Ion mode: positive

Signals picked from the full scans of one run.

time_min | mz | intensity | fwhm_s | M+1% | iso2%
18.00 | 305.862 | 6.0e1 | 9 | - | -
18.00 | 134.471 | 2.2e1 | 3 | - | -
18.01 | 386.823 | 4.5e1 | 5 | - | -
18.01 | 583.709 | 1.7e1 | 2 | - | -
18.02 | 338.839 | 5.6e1 | 8 | - | -
18.02 | 305.857 | 4.4e1 | 4 | - | -
18.02 | 410.767 | 3.1e1 | 9 | - | -
18.02 | 131.968 | 2.6e1 | 11 | - | -
18.02 | 576.634 | 1.9e1 | 3 | - | -
18.02 | 174.447 | 1.5e1 | 9 | - | -
18.02 | 582.688 | 1.1e1 | 4 | - | -
18.03 | 145.924 | 3.0e1 | 6 | - | -
18.03 | 133.968 | 2.8e1 | 10 | - | -
18.03 | 696.571 | 8.1e0 | 4 | - | -
18.04 | 414.735 | 5.5e1 | 3 | - | -
18.04 | 112.953 | 5.4e1 | 7 | - | -
18.04 | 153.943 | 1.7e1 | 4 | - | -
18.04 | 144.932 | 1.6e1 | 6 | - | -
18.04 | 148.465 | 8.1e0 | 5 | - | -
18.05 | 146.975 | 2.4e1 | 5 | - | -
18.05 | 293.838 | 5.8e1 | 10 | - | -
18.05 | 125.467 | 2.1e1 | 9 | - | -
18.05 | 241.389 | 1.6e1 | 4 | - | -
18.06 | 165.445 | 5.6e1 | 9 | - | -
18.06 | 386.818 | 3.4e1 | 5 | - | -
18.06 | 109.019 | 1.4e1 | 4 | - | -
18.06 | 125.963 | 1.2e1 | 4 | - | -
18.07 | 414.738 | 5.6e1 | 12 | - | -
18.07 | 275.887 | 3.3e1 | 13 | - | -
18.07 | 185.960 | 2.9e1 | 5 | - | -
18.07 | 185.914 | 2.1e1 | 7 | - | -
18.07 | 126.959 | 1.7e1 | 6 | - | -
18.07 | 129.948 | 1.5e1 | 4 | - | -
18.07 | 608.631 | 1.0e1 | 4 | - | -
18.09 | 149.953 | 3.1e1 | 4 | - | -
18.09 | 410.771 | 3.0e1 | 10 | - | -
18.09 | 455.756 | 2.0e1 | 3 | - | -
18.09 | 304.883 | 2.0e1 | 8 | - | -
18.09 | 459.734 | 1.7e1 | 4 | - | -
18.10 | 165.444 | 4.6e1 | 8 | - | -
18.10 | 310.845 | 4.6e1 | 11 | - | -
18.10 | 249.386 | 1.7e1 | 3 | - | -
18.10 | 427.757 | 8.1e0 | 5 | - | -
18.11 | 276.887 | 2.2e1 | 3 | - | -
18.11 | 140.954 | 1.6e1 | 5 | - | -
18.11 | 160.963 | 9.1e0 | 4 | - | -
18.12 | 169.975 | 2.1e1 | 3 | - | -
18.13 | 171.992 | 3.4e1 | 6 | - | -
18.13 | 149.947 | 3.0e1 | 7 | - | -
18.13 | 236.944 | 1.9e1 | 4 | - | -
18.13 | 156.969 | 1.9e1 | 7 | - | -
18.13 | 117.959 | 1.5e1 | 7 | - | -
18.13 | 532.670 | 1.1e1 | 6 | - | -
18.13 | 307.833 | 8.3e0 | 4 | - | -
18.14 | 363.780 | 2.2e1 | 10 | - | -
18.14 | 247.865 | 1.3e1 | 4 | - | -
18.15 | 144.978 | 1.6e1 | 5 | - | -
18.15 | 103.957 | 1.0e1 | 4 | - | -
18.15 | 122.959 | 7.1e0 | 4 | - | -
18.16 | 153.937 | 1.8e1 | 8 | - | -
18.16 | 143.958 | 4.7e1 | 18 | - | -
18.16 | 369.745 | 1.2e1 | 3 | - | -
18.17 | 115.963 | 4.6e1 | 18 | - | -
18.17 | 338.836 | 4.2e1 | 8 | - | -
18.17 | 259.877 | 2.8e1 | 5 | - | -
18.17 | 144.929 | 1.8e1 | 3 | - | -
18.17 | 174.445 | 9.1e0 | 3 | - | -
18.18 | 256.879 | 1.4e1 | 5 | - | -
18.19 | 115.967 | 3.2e1 | 4 | - | -
18.19 | 415.746 | 2.0e1 | 4 | - | -
18.19 | 185.920 | 1.4e1 | 5 | - | -
18.19 | 129.949 | 1.2e1 | 4 | - | -
18.20 | 156.962 | 2.2e1 | 5 | - | -
18.20 | 118.942 | 1.0e1 | 4 | - | -
18.21 | 140.949 | 1.4e1 | 8 | - | -
18.21 | 195.917 | 1.1e1 | 6 | - | -
18.21 | 282.844 | 8.4e0 | 3 | - | -
18.22 | 217.850 | 1.5e1 | 7 | - | -
18.22 | 138.971 | 7.6e0 | 5 | - | -
18.22 | 101.959 | 7.1e0 | 3 | - | -
18.22 | 480.706 | 9.1e0 | 5 | - | -
18.22 | 100.928 | 7.2e0 | 4 | - | -
18.23 | 151.948 | 8.1e0 | 4 | - | -
18.24 | 184.987 | 1.6e1 | 4 | - | -
18.24 | 236.940 | 1.4e1 | 8 | - | -
18.24 | 135.947 | 1.1e1 | 2 | - | -
18.24 | 191.926 | 8.1e0 | 4 | - | -
18.25 | 263.858 | 2.7e1 | 9 | - | -
18.25 | 195.912 | 1.5e1 | 4 | - | -
18.25 | 152.963 | 8.0e0 | 4 | - | -
18.26 | 131.926 | 1.1e1 | 6 | - | -
18.27 | 260.865 | 1.1e1 | 4 | - | -
18.29 | 276.887 | 2.1e1 | 4 | - | -
18.31 | 144.935 | 1.1e1 | 3 | - | -
18.31 | 124.953 | 8.6e0 | 3 | - | -
18.32 | 131.968 | 1.2e1 | 4 | - | -
18.32 | 100.931 | 1.1e1 | 10 | - | -
18.32 | 311.852 | 8.1e0 | 5 | - | -
18.34 | 246.857 | 5.3e1 | 9 | - | -
18.34 | 143.954 | 4.3e1 | 8 | - | -
18.34 | 139.960 | 4.3e1 | 6 | - | -
18.34 | 145.926 | 3.8e1 | 10 | - | -
18.34 | 156.961 | 1.2e1 | 9 | - | -
18.34 | 126.963 | 1.2e1 | 5 | - | -
18.36 | 310.840 | 2.4e1 | 6 | - | -
18.36 | 115.967 | 2.3e1 | 4 | - | -
18.36 | 415.742 | 1.1e1 | 4 | - | -
18.36 | 107.946 | 1.1e1 | 6 | - | -
18.37 | 186.952 | 4.6e1 | 3 | - | -
18.37 | 131.930 | 1.2e1 | 5 | - | -
18.38 | 114.960 | 3.3e1 | 5 | - | -
18.38 | 210.919 | 1.7e1 | 4 | - | -
18.39 | 340.845 | 9.1e0 | 3 | - | -
18.40 | 159.964 | 3.9e1 | 12 | - | -
18.40 | 234.941 | 2.4e1 | 10 | - | -
18.41 | 293.840 | 1.8e1 | 3 | - | -
18.41 | 140.947 | 1.1e1 | 5 | - | -
18.41 | 163.931 | 9.1e0 | 3 | - | -
18.41 | 108.961 | 8.1e0 | 3 | - | -
18.42 | 241.875 | 1.7e1 | 5 | - | -
18.42 | 131.964 | 1.4e1 | 2 | - | -
18.43 | 145.931 | 5.2e1 | 7 | - | -
18.44 | 414.748 | 1.8e1 | 5 | - | -
18.45 | 118.939 | 3.0e1 | 11 | - | -
18.46 | 193.917 | 4.4e1 | 9 | - | -
18.46 | 186.950 | 4.3e1 | 8 | - | -
18.48 | 100.930 | 1.1e1 | 5 | - | -
18.49 | 303.881 | 1.2e1 | 4 | - | -
18.50 | 135.940 | 1.4e1 | 9 | - | -
18.53 | 128.950 | 5.5e1 | 11 | 7 | -
18.53 | 114.970 | 3.1e1 | 3 | - | -
18.54 | 117.935 | 3.4e1 | 5 | - | -
18.54 | 101.961 | 8.1e0 | 6 | - | -
18.55 | 149.946 | 1.2e1 | 5 | - | -
18.57 | 143.953 | 3.3e1 | 3 | - | -
18.58 | 145.931 | 4.7e1 | 4 | - | -
18.59 | 135.944 | 2.0e1 | 11 | - | -
18.59 | 146.934 | 1.6e1 | 8 | - | -
18.59 | 241.882 | 1.2e1 | 9 | - | -
18.59 | 275.882 | 1.1e1 | 7 | - | -
18.60 | 130.963 | 5.9e1 | 12 | - | -
18.60 | 126.967 | 8.1e0 | 5 | - | -
18.60 | 118.940 | 4.5e1 | 8 | - | -
18.60 | 159.964 | 2.9e1 | 3 | - | -
18.60 | 338.838 | 2.3e1 | 4 | - | -
18.61 | 182.978 | 2.3e1 | 4 | - | -
18.61 | 246.861 | 2.0e1 | 4 | - | -
18.62 | 114.964 | 2.1e1 | 7 | - | -
18.62 | 195.912 | 1.4e1 | 3 | - | -
18.63 | 263.862 | 1.6e1 | 4 | - | -
18.64 | 117.932 | 3.4e1 | 16 | - | -
18.64 | 112.955 | 1.7e1 | 7 | - | -
18.65 | 142.960 | 3.2e1 | 13 | - | -
18.65 | 287.879 | 8.1e0 | 3 | - | -
18.67 | 146.933 | 1.7e1 | 4 | - | -
18.68 | 118.942 | 5.1e1 | 11 | - | -
18.68 | 258.880 | 3.7e1 | 7 | - | -
18.68 | 115.967 | 1.5e1 | 9 | - | -
18.70 | 117.931 | 2.9e1 | 3 | - | -
18.71 | 128.949 | 5.4e1 | 26 | - | -
18.71 | 143.958 | 4.1e1 | 10 | - | -
18.71 | 135.940 | 2.1e1 | 6 | - | -
18.71 | 112.959 | 1.0e1 | 4 | - | -
18.73 | 258.877 | 2.9e1 | 6 | - | -
18.76 | 100.932 | 1.9e1 | 12 | - | -
18.76 | 107.943 | 1.2e1 | 5 | - | -
18.77 | 130.963 | 4.4e1 | 8 | - | -
18.78 | 115.965 | 7.1e0 | 5 | - | -
18.80 | 143.956 | 3.0e1 | 5 | - | -
18.80 | 414.732 | 1.4e1 | 8 | - | -
18.81 | 118.940 | 4.5e1 | 16 | - | -
18.82 | 117.935 | 3.5e1 | 10 | - | -
18.85 | 126.956 | 8.1e0 | 3 | - | -
18.85 | 139.016 | 8.0e0 | 4 | - | -
18.86 | 112.958 | 8.0e0 | 5 | - | -
18.87 | 143.954 | 3.2e1 | 6 | - | -
18.87 | 117.931 | 2.9e1 | 3 | - | -
18.87 | 112.949 | 1.0e1 | 5 | - | -
18.89 | 163.937 | 1.6e1 | 7 | - | -
18.91 | 100.927 | 1.4e1 | 3 | - | -
18.92 | 107.949 | 1.6e1 | 7 | - | -
18.93 | 193.919 | 1.7e1 | 7 | - | -
18.93 | 186.956 | 3.3e1 | 5 | - | -
18.93 | 135.944 | 2.6e1 | 22 | - | -
18.93 | 258.886 | 2.5e1 | 7 | - | -
18.95 | 263.863 | 1.3e1 | 5 | - | -
18.96 | 275.880 | 1.0e1 | 4 | - | -
18.98 | 156.960 | 1.0e1 | 4 | - | -
18.98 | 159.961 | 2.1e1 | 6 | - | -
18.99 | 143.956 | 4.0e1 | 19 | - | -
19.00 | 111.969 | 1.0e1 | 5 | - | -
19.01 | 262.853 | 7.1e0 | 5 | - | -
19.04 | 100.930 | 1.6e1 | 11 | - | -
19.04 | 135.941 | 2.6e1 | 3 | - | -
19.07 | 118.939 | 4.0e1 | 6 | - | -
19.08 | 163.936 | 1.7e1 | 6 | - | -
19.08 | 149.952 | 1.2e1 | 7 | - | -
19.08 | 303.874 | 8.1e0 | 3 | - | -
19.10 | 114.963 | 1.6e1 | 17 | - | -
19.10 | 163.941 | 1.4e1 | 10 | - | -
